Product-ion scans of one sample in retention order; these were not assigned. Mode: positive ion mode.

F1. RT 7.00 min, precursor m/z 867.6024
Product m/z | intensity
89.058 | 1
249.040 | 1
863.565 | 2
863.647 | 1
864.574 | 3
864.647 | 1
865.579 | 2
865.639 | 1
867.601 | 100

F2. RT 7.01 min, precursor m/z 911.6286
Product m/z | intensity
89.060 | 1
133.085 | 1
184.071 | 1
205.013 | 1
249.039 | 1
869.478 | 1
907.591 | 4
907.727 | 1
908.601 | 4
908.683 | 1
909.507 | 1
909.591 | 2
911.627 | 100

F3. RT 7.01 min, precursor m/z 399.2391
Product m/z | intensity
102.068 | 8
115.958 | 25
133.966 | 9
138.031 | 10
147.037 | 10
160.046 | 16
160.986 | 8
178.996 | 8
182.061 | 8
204.070 | 17
205.014 | 13
247.930 | 8
249.043 | 17
301.127 | 37
337.095 | 10
367.004 | 11
381.119 | 9
399.239 | 100

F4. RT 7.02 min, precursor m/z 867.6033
Product m/z | intensity
863.571 | 2
863.648 | 1
864.574 | 2
865.576 | 1
867.603 | 100

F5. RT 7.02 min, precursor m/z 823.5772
Product m/z | intensity
184.073 | 2
819.541 | 2
819.617 | 1
820.546 | 2
820.619 | 1
821.455 | 1
821.553 | 1
823.575 | 100

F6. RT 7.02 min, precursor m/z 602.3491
Product m/z | intensity
89.059 | 12
133.084 | 8
205.014 | 7
249.043 | 10
293.074 | 6
309.278 | 24
310.278 | 6
337.095 | 4
425.144 | 3
434.305 | 8
434.803 | 6
578.342 | 4
583.268 | 3
598.873 | 4
599.388 | 34
599.892 | 20
600.388 | 11
602.348 | 100

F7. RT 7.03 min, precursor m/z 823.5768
Product m/z | intensity
89.057 | 1
184.073 | 2
819.545 | 2
819.616 | 1
820.551 | 2
820.622 | 1
821.553 | 2
823.575 | 100

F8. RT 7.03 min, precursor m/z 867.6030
Product m/z | intensity
184.076 | 1
863.572 | 3
863.643 | 1
864.576 | 3
864.649 | 1
865.572 | 2
867.602 | 100

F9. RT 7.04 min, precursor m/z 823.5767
Product m/z | intensity
184.074 | 1
819.554 | 2
819.627 | 1
820.558 | 3
820.614 | 1
821.550 | 1
823.575 | 100

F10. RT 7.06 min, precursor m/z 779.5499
Product m/z | intensity
184.075 | 1
775.518 | 2
775.604 | 1
776.520 | 1
776.599 | 1
777.439 | 1
777.533 | 1
779.550 | 100

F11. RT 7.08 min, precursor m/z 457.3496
Product m/z | intensity
85.102 | 1
89.058 | 1
99.117 | 1
134.089 | 1
147.039 | 1
159.119 | 1
161.130 | 1
195.113 | 1
201.801 | 1
231.124 | 1
249.040 | 1
283.259 | 1
421.345 | 2
437.321 | 1
439.360 | 1
440.360 | 1
455.352 | 10
457.349 | 100

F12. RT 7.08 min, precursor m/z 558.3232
Product m/z | intensity
87.045 | 3
89.058 | 7
95.083 | 3
97.099 | 3
99.117 | 3
133.084 | 5
177.108 | 3
179.000 | 5
205.014 | 3
249.041 | 7
309.278 | 23
310.283 | 6
381.120 | 3
437.144 | 3
555.358 | 27
555.860 | 21
556.368 | 9
558.323 | 100

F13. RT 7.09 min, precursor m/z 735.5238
Product m/z | intensity
205.011 | 1
731.492 | 1
732.498 | 2
732.572 | 1
733.448 | 1
733.509 | 1
735.523 | 100

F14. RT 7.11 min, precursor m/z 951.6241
Product m/z | intensity
89.059 | 2
133.088 | 1
249.040 | 1
309.279 | 1
310.286 | 1
669.362 | 1
947.667 | 1
948.549 | 1
948.665 | 1
951.622 | 100

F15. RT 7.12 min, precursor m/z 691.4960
Product m/z | intensity
687.463 | 1
688.397 | 1
688.463 | 1
689.392 | 1
689.477 | 1
691.497 | 100

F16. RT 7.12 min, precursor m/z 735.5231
Product m/z | intensity
89.061 | 1
731.489 | 1
732.491 | 2
732.562 | 1
733.492 | 1
733.592 | 1
733.933 | 1
735.523 | 100

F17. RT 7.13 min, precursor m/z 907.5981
Product m/z | intensity
133.084 | 1
184.076 | 1
205.014 | 1
249.040 | 1
309.278 | 1
310.285 | 1
533.318 | 1
625.348 | 1
626.343 | 1
808.475 | 1
871.526 | 1
903.562 | 1
903.660 | 1
904.576 | 1
904.657 | 1
907.597 | 100

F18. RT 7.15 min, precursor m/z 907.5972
Product m/z | intensity
89.058 | 1
133.085 | 1
184.070 | 1
199.093 | 1
215.124 | 1
271.263 | 1
309.279 | 1
310.279 | 1
625.332 | 1
626.345 | 1
869.522 | 1
903.535 | 1
903.669 | 1
905.075 | 1
905.574 | 2
907.596 | 100

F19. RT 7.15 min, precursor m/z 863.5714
Product m/z | intensity
89.059 | 1
103.076 | 1
133.083 | 1
177.111 | 1
184.076 | 1
227.235 | 1
309.279 | 1
310.281 | 1
315.292 | 1
537.286 | 1
581.311 | 1
827.462 | 1
861.027 | 1
861.554 | 1
863.570 | 100

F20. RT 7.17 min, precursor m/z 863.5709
Product m/z | intensity
133.083 | 1
177.114 | 1
214.169 | 1
221.138 | 1
237.153 | 1
309.277 | 2
581.312 | 1
606.546 | 1
764.442 | 1
859.613 | 1
860.002 | 1
860.460 | 1
860.563 | 1
861.024 | 1
861.466 | 1
861.624 | 1
861.991 | 1
863.570 | 100

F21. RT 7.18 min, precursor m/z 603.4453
Product m/z | intensity
87.046 | 1
89.058 | 1
95.087 | 1
127.146 | 1
131.106 | 1
133.083 | 1
205.015 | 1
249.038 | 1
264.201 | 1
307.258 | 1
578.336 | 1
585.336 | 1
600.353 | 1
600.416 | 2
601.347 | 1
603.445 | 100

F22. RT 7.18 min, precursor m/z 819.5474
Product m/z | intensity
133.085 | 2
177.106 | 1
184.072 | 12
185.075 | 2
186.073 | 1
309.277 | 1
537.280 | 1
737.461 | 1
815.594 | 1
815.698 | 3
815.990 | 1
816.472 | 1
816.603 | 1
816.647 | 1
816.689 | 1
817.501 | 1
817.641 | 1
819.544 | 100

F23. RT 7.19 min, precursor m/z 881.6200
Product m/z | intensity
133.087 | 1
309.282 | 2
310.290 | 1
323.260 | 1
434.301 | 1
543.206 | 1
635.362 | 1
820.250 | 1
820.566 | 1
877.543 | 3
877.613 | 1
877.668 | 1
878.557 | 2
878.664 | 1
879.499 | 1
879.549 | 1
879.594 | 1
881.618 | 100

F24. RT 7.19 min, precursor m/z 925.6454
Product m/z | intensity
83.086 | 1
177.112 | 1
199.132 | 1
249.041 | 1
309.281 | 3
323.258 | 1
677.985 | 1
883.549 | 1
921.518 | 1
921.576 | 2
921.687 | 2
922.012 | 10
922.583 | 1
922.701 | 1
923.012 | 3
923.575 | 1
924.001 | 1
925.644 | 100

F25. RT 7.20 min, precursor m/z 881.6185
Product m/z | intensity
89.058 | 1
99.039 | 1
133.085 | 1
147.113 | 1
309.280 | 2
819.550 | 1
877.550 | 2
877.667 | 2
878.479 | 1
878.560 | 2
878.665 | 1
879.542 | 2
880.031 | 1
881.617 | 100

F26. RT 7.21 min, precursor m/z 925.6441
Product m/z | intensity
215.120 | 1
309.279 | 1
321.921 | 1
337.091 | 1
677.972 | 1
789.979 | 1
921.563 | 1
921.631 | 1
921.692 | 3
922.013 | 8
922.569 | 2
922.699 | 1
923.012 | 2
923.534 | 1
923.598 | 2
924.007 | 1
924.062 | 1
925.644 | 100

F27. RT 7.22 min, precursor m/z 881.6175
Product m/z | intensity
89.060 | 1
177.113 | 1
184.070 | 1
215.135 | 1
293.062 | 1
303.050 | 1
309.281 | 1
337.092 | 1
367.246 | 1
877.555 | 2
877.669 | 1
878.054 | 1
878.549 | 1
878.677 | 1
879.537 | 1
879.603 | 1
881.616 | 100

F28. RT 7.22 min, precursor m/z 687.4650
Product m/z | intensity
89.062 | 3
113.131 | 2
117.089 | 3
133.085 | 8
145.083 | 2
184.072 | 3
205.018 | 2
235.152 | 2
283.262 | 4
309.272 | 4
323.265 | 3
616.980 | 2
669.513 | 3
684.415 | 11
684.921 | 11
685.423 | 8
685.921 | 3
687.466 | 100

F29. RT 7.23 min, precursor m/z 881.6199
Product m/z | intensity
89.059 | 1
133.085 | 2
137.094 | 1
249.039 | 1
277.217 | 1
309.278 | 1
365.189 | 1
409.134 | 1
877.513 | 1
877.562 | 1
877.660 | 2
878.561 | 1
878.676 | 1
879.049 | 1
879.529 | 1
879.679 | 1
880.027 | 1
881.617 | 100

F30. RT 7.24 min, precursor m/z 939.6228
Product m/z | intensity
133.084 | 1
199.136 | 1
249.050 | 2
283.260 | 2
284.264 | 2
307.049 | 1
523.312 | 1
596.363 | 1
896.164 | 1
935.612 | 2
935.662 | 1
936.522 | 2
936.599 | 2
936.674 | 2
937.569 | 3
937.607 | 3
938.097 | 1
939.624 | 100

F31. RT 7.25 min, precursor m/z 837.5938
Product m/z | intensity
89.059 | 1
133.084 | 1
177.110 | 1
184.073 | 1
249.041 | 1
257.244 | 1
309.276 | 1
612.420 | 1
833.498 | 1
833.569 | 1
833.641 | 1
834.522 | 1
834.646 | 1
835.527 | 1
835.585 | 1
835.660 | 1
836.020 | 1
837.591 | 100

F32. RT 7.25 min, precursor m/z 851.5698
Product m/z | intensity
127.076 | 1
177.109 | 1
184.073 | 1
283.260 | 2
284.264 | 1
595.327 | 1
596.312 | 1
833.298 | 1
847.521 | 1
847.626 | 1
847.687 | 1
848.540 | 4
848.627 | 2
849.043 | 5
849.551 | 2
850.042 | 2
851.573 | 100

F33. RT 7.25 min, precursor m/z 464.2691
Product m/z | intensity
81.068 | 14
89.060 | 26
97.101 | 11
109.100 | 14
113.134 | 16
144.077 | 11
160.046 | 22
204.070 | 18
233.049 | 11
234.088 | 11
283.258 | 31
293.070 | 19
339.087 | 11
381.113 | 11
425.147 | 11
444.345 | 14
462.250 | 15
464.270 | 100

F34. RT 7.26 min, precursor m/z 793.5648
Product m/z | intensity
133.086 | 1
184.074 | 3
205.019 | 1
249.040 | 1
283.257 | 1
309.277 | 2
603.306 | 1
747.859 | 1
752.455 | 1
789.451 | 1
789.513 | 1
789.617 | 2
790.010 | 1
790.447 | 1
790.516 | 1
790.639 | 1
791.527 | 1
793.565 | 100

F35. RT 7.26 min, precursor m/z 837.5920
Product m/z | intensity
89.059 | 1
158.977 | 1
160.980 | 1
184.074 | 4
205.016 | 1
239.164 | 1
309.282 | 2
817.900 | 1
833.481 | 1
833.579 | 1
833.647 | 2
834.033 | 1
834.509 | 1
834.538 | 1
834.849 | 1
835.526 | 1
837.590 | 100

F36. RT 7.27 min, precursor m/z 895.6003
Product m/z | intensity
133.077 | 1
184.073 | 2
227.130 | 1
283.263 | 2
293.067 | 2
309.277 | 2
381.124 | 2
413.153 | 1
855.504 | 2
891.546 | 2
891.594 | 3
892.463 | 1
892.516 | 2
892.645 | 2
893.469 | 2
893.533 | 2
893.583 | 4
895.601 | 100

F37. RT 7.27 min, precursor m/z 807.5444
Product m/z | intensity
133.085 | 1
184.072 | 7
283.261 | 2
284.264 | 1
551.305 | 1
803.602 | 1
804.507 | 2
804.595 | 1
805.012 | 2
805.518 | 1
806.019 | 1
807.546 | 100

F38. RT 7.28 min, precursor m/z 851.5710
Product m/z | intensity
95.086 | 1
184.071 | 3
215.129 | 1
283.263 | 2
284.265 | 2
285.274 | 1
310.276 | 1
595.322 | 1
847.537 | 1
847.594 | 1
848.538 | 3
849.047 | 3
849.465 | 1
849.550 | 1
849.613 | 1
850.035 | 1
851.571 | 100

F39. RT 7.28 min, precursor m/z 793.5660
Product m/z | intensity
89.059 | 1
184.074 | 3
249.043 | 1
283.268 | 1
309.278 | 1
789.618 | 1
790.444 | 1
790.539 | 1
791.472 | 1
791.511 | 1
791.969 | 1
793.564 | 100

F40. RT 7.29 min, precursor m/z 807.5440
Product m/z | intensity
184.073 | 5
283.264 | 2
284.264 | 1
551.304 | 1
803.596 | 1
804.510 | 5
805.014 | 4
805.518 | 2
807.545 | 100

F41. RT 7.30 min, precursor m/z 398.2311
Product m/z | intensity
85.101 | 10
115.958 | 27
133.970 | 13
147.038 | 7
160.043 | 7
160.989 | 8
205.013 | 19
239.236 | 14
249.038 | 15
283.261 | 33
293.070 | 10
335.991 | 9
337.095 | 18
357.002 | 9
366.995 | 12
377.005 | 14
381.120 | 10
398.231 | 100

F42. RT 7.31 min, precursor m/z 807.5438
Product m/z | intensity
86.096 | 1
125.000 | 4
184.073 | 30
205.015 | 2
283.260 | 4
293.065 | 1
309.278 | 2
786.612 | 1
796.456 | 1
803.514 | 1
803.978 | 1
804.508 | 6
804.590 | 1
804.644 | 1
805.017 | 4
805.511 | 3
805.573 | 3
807.544 | 100

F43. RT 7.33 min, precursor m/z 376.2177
Product m/z | intensity
85.101 | 15
133.971 | 9
138.032 | 15
147.037 | 10
160.048 | 9
182.059 | 12
204.070 | 10
205.016 | 36
205.070 | 12
222.021 | 10
239.239 | 36
249.041 | 33
251.037 | 10
283.266 | 29
293.064 | 12
337.094 | 21
339.103 | 9
376.215 | 100

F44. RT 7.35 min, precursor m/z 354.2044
Product m/z | intensity
81.070 | 9
85.102 | 16
138.034 | 11
147.036 | 13
160.045 | 27
178.999 | 14
205.017 | 41
225.115 | 9
235.093 | 11
239.237 | 12
248.031 | 12
249.041 | 53
275.057 | 11
283.262 | 85
284.263 | 11
293.066 | 26
337.093 | 39
354.205 | 100

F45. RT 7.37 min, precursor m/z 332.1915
Product m/z | intensity
95.087 | 8
109.103 | 8
123.112 | 7
138.032 | 12
160.990 | 11
176.985 | 11
178.997 | 8
205.015 | 40
207.018 | 7
213.074 | 19
239.239 | 15
249.044 | 29
250.046 | 7
275.058 | 8
283.263 | 32
284.269 | 15
293.067 | 21
332.192 | 100

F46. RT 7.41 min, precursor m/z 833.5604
Product m/z | intensity
133.085 | 1
184.075 | 2
205.017 | 1
227.120 | 1
249.046 | 2
285.274 | 1
309.274 | 2
311.296 | 1
337.092 | 1
551.305 | 1
575.323 | 3
829.607 | 2
830.529 | 1
830.600 | 1
831.487 | 1
831.565 | 1
831.994 | 1
833.560 | 100

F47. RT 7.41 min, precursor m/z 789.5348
Product m/z | intensity
89.058 | 1
184.072 | 11
185.077 | 1
249.049 | 1
309.280 | 2
310.282 | 1
507.281 | 1
785.580 | 1
786.591 | 1
787.665 | 1
789.534 | 100

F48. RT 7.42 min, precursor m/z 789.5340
Product m/z | intensity
103.076 | 1
184.072 | 10
185.078 | 1
249.043 | 1
283.265 | 1
309.280 | 1
310.286 | 1
507.275 | 1
531.301 | 1
785.584 | 2
786.596 | 1
786.663 | 1
786.938 | 1
786.994 | 1
787.512 | 1
787.665 | 2
789.534 | 100

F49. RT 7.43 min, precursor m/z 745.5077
Product m/z | intensity
184.071 | 1
249.041 | 1
309.278 | 1
310.282 | 1
311.290 | 1
463.251 | 2
487.266 | 1
742.961 | 1
745.508 | 100

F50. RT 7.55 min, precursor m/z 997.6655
Product m/z | intensity
184.069 | 1
309.273 | 1
311.290 | 1
312.295 | 1
469.365 | 1
713.390 | 1
993.696 | 1
994.731 | 1
995.652 | 1
997.665 | 100

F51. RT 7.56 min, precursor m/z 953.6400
Product m/z | intensity
309.275 | 1
312.303 | 1
669.358 | 1
949.615 | 1
949.683 | 2
950.685 | 1
951.600 | 1
951.641 | 1
953.639 | 100

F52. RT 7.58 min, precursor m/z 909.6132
Product m/z | intensity
177.109 | 1
311.296 | 1
312.296 | 1
313.300 | 1
555.289 | 1
625.336 | 1
905.554 | 1
905.608 | 1
905.668 | 1
906.504 | 1
906.584 | 1
906.636 | 1
907.496 | 1
907.590 | 2
907.664 | 1
907.913 | 1
908.072 | 1
909.614 | 100

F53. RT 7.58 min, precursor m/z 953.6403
Product m/z | intensity
249.041 | 1
309.282 | 1
311.292 | 2
312.302 | 2
523.359 | 1
669.367 | 2
913.542 | 1
949.593 | 1
949.677 | 1
950.700 | 2
951.624 | 1
953.641 | 100

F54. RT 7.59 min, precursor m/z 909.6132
Product m/z | intensity
184.071 | 1
215.133 | 1
309.275 | 1
311.293 | 2
625.336 | 1
904.767 | 1
905.585 | 1
905.625 | 1
905.663 | 1
906.064 | 1
906.560 | 1
906.648 | 1
907.232 | 1
907.516 | 1
907.583 | 1
908.074 | 1
909.612 | 100

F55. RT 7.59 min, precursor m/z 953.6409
Product m/z | intensity
283.265 | 1
309.276 | 1
311.292 | 3
312.294 | 1
313.309 | 1
337.093 | 1
381.121 | 1
669.369 | 1
949.607 | 1
949.649 | 1
949.680 | 1
950.068 | 1
950.573 | 1
950.687 | 1
951.077 | 1
951.612 | 1
951.699 | 1
953.639 | 100

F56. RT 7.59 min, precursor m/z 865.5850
Product m/z | intensity
184.077 | 1
185.076 | 1
253.052 | 1
283.262 | 1
309.276 | 2
311.291 | 2
312.287 | 1
581.313 | 1
582.312 | 1
861.536 | 1
861.637 | 1
862.057 | 1
862.530 | 2
862.622 | 1
863.016 | 1
863.556 | 4
864.053 | 5
865.589 | 100

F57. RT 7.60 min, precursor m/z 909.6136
Product m/z | intensity
133.087 | 1
184.072 | 1
187.133 | 1
215.125 | 1
261.041 | 1
309.280 | 2
311.297 | 2
437.327 | 1
555.300 | 1
625.340 | 1
905.575 | 1
906.547 | 1
906.612 | 1
906.680 | 1
907.572 | 2
908.046 | 1
908.084 | 1
909.613 | 100

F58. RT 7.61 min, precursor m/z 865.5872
Product m/z | intensity
184.070 | 1
284.266 | 1
309.278 | 2
311.292 | 1
312.296 | 1
313.303 | 1
581.316 | 1
844.621 | 1
861.554 | 1
861.631 | 1
862.023 | 1
862.539 | 2
862.591 | 1
863.007 | 1
863.477 | 1
863.552 | 6
864.060 | 4
865.586 | 100

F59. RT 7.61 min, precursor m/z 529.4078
Product m/z | intensity
97.102 | 1
146.094 | 1
199.153 | 1
227.122 | 3
243.030 | 1
245.140 | 3
261.042 | 2
293.061 | 2
309.274 | 1
311.290 | 2
402.697 | 1
483.355 | 1
483.380 | 1
526.379 | 27
526.445 | 2
526.843 | 1
527.381 | 12
529.407 | 100

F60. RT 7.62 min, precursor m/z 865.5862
Product m/z | intensity
171.100 | 1
184.071 | 1
215.123 | 1
249.039 | 1
309.280 | 3
311.294 | 1
312.297 | 1
581.314 | 2
861.549 | 1
861.619 | 1
862.016 | 1
862.543 | 1
862.642 | 1
863.037 | 1
863.507 | 1
863.561 | 3
864.055 | 3
865.587 | 100

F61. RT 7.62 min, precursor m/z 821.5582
Product m/z | intensity
184.072 | 5
185.079 | 1
205.019 | 1
215.124 | 1
227.128 | 1
249.038 | 1
283.259 | 1
309.281 | 3
311.294 | 1
537.271 | 1
801.445 | 1
817.529 | 2
817.996 | 2
818.507 | 2
819.020 | 1
819.532 | 13
820.024 | 9
821.559 | 100

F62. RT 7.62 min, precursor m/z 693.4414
Product m/z | intensity
147.036 | 2
184.071 | 3
205.013 | 2
249.041 | 4
283.261 | 2
284.264 | 2
309.279 | 4
311.292 | 15
312.295 | 3
441.285 | 3
689.479 | 5
689.935 | 3
690.430 | 6
690.485 | 23
690.962 | 8
691.472 | 18
691.919 | 4
693.440 | 100

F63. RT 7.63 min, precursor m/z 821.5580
Product m/z | intensity
184.071 | 6
205.019 | 1
249.041 | 2
261.046 | 1
309.279 | 1
311.296 | 2
312.296 | 1
537.290 | 1
781.470 | 1
817.492 | 1
817.519 | 1
817.595 | 1
818.509 | 2
818.628 | 1
819.021 | 1
819.525 | 8
820.029 | 8
821.560 | 100

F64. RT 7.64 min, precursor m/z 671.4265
Product m/z | intensity
89.061 | 3
127.154 | 2
177.114 | 1
188.105 | 2
205.017 | 3
283.261 | 3
309.285 | 2
310.283 | 2
311.295 | 18
312.296 | 7
427.352 | 2
660.433 | 3
661.443 | 2
667.909 | 3
668.419 | 6
668.935 | 8
669.447 | 11
671.424 | 100

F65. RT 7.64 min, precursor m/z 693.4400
Product m/z | intensity
89.061 | 7
133.084 | 6
241.181 | 4
249.042 | 4
283.263 | 5
309.280 | 6
310.279 | 5
311.296 | 14
312.299 | 6
677.389 | 4
682.438 | 6
689.484 | 24
690.375 | 5
690.485 | 84
690.964 | 16
691.474 | 38
691.919 | 8
693.438 | 100

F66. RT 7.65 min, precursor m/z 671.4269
Product m/z | intensity
133.087 | 3
177.113 | 4
227.127 | 4
249.041 | 3
283.264 | 3
309.281 | 3
311.293 | 14
312.296 | 4
337.092 | 4
377.222 | 3
425.808 | 4
667.935 | 4
668.419 | 8
668.946 | 8
669.396 | 7
669.454 | 6
669.903 | 5
671.427 | 100

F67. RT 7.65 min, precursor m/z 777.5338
Product m/z | intensity
184.071 | 9
185.075 | 1
239.166 | 1
283.260 | 2
309.279 | 3
310.283 | 2
311.293 | 3
633.596 | 1
762.466 | 1
773.484 | 2
774.007 | 2
774.472 | 3
774.534 | 2
774.643 | 2
774.993 | 2
775.501 | 14
775.999 | 16
777.533 | 100

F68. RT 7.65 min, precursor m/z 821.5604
Product m/z | intensity
177.107 | 1
184.073 | 5
185.077 | 1
283.261 | 2
309.274 | 2
311.293 | 1
425.351 | 1
591.311 | 1
682.405 | 1
817.537 | 2
817.679 | 1
817.959 | 1
818.471 | 1
818.517 | 1
819.016 | 1
819.522 | 10
820.016 | 8
821.560 | 100

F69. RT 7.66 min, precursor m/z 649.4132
Product m/z | intensity
117.090 | 2
133.088 | 2
175.131 | 4
204.153 | 3
221.140 | 2
233.174 | 3
283.257 | 3
284.262 | 3
309.282 | 4
311.294 | 9
312.298 | 3
609.320 | 2
645.457 | 8
645.901 | 6
646.457 | 32
646.936 | 6
647.453 | 17
649.415 | 100

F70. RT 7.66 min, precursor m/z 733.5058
Product m/z | intensity
155.109 | 1
187.134 | 1
204.070 | 1
283.264 | 2
309.284 | 4
311.290 | 2
321.245 | 1
337.091 | 1
449.236 | 2
729.446 | 2
729.961 | 1
730.470 | 2
730.520 | 1
730.970 | 2
731.481 | 12
731.916 | 2
731.968 | 5
733.507 | 100

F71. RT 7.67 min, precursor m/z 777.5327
Product m/z | intensity
123.084 | 2
184.073 | 11
248.037 | 1
249.040 | 2
309.275 | 4
310.284 | 2
425.150 | 1
493.254 | 2
648.878 | 1
773.495 | 3
773.977 | 3
774.468 | 4
774.655 | 2
774.995 | 3
775.502 | 14
775.645 | 2
776.000 | 14
777.533 | 100

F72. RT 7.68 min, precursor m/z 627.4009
Product m/z | intensity
89.057 | 3
133.087 | 3
147.115 | 3
205.017 | 2
299.194 | 3
309.279 | 3
311.295 | 15
312.297 | 3
439.350 | 5
542.005 | 3
609.454 | 3
622.024 | 3
624.039 | 26
624.386 | 3
624.913 | 6
625.037 | 4
625.419 | 8
627.400 | 100

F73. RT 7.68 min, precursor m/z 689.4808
Product m/z | intensity
133.084 | 1
184.071 | 2
249.039 | 2
283.263 | 2
293.073 | 1
309.278 | 6
310.284 | 3
311.290 | 4
405.211 | 1
685.920 | 2
686.099 | 1
686.438 | 3
686.947 | 3
687.406 | 2
687.447 | 3
687.496 | 2
687.945 | 4
689.483 | 100

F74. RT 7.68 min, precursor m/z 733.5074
Product m/z | intensity
184.073 | 1
199.134 | 1
227.201 | 2
249.042 | 2
283.259 | 2
293.067 | 2
309.280 | 4
310.281 | 2
311.293 | 2
694.412 | 2
695.428 | 1
729.440 | 2
729.934 | 2
730.468 | 5
730.924 | 1
731.475 | 17
731.975 | 17
733.509 | 100
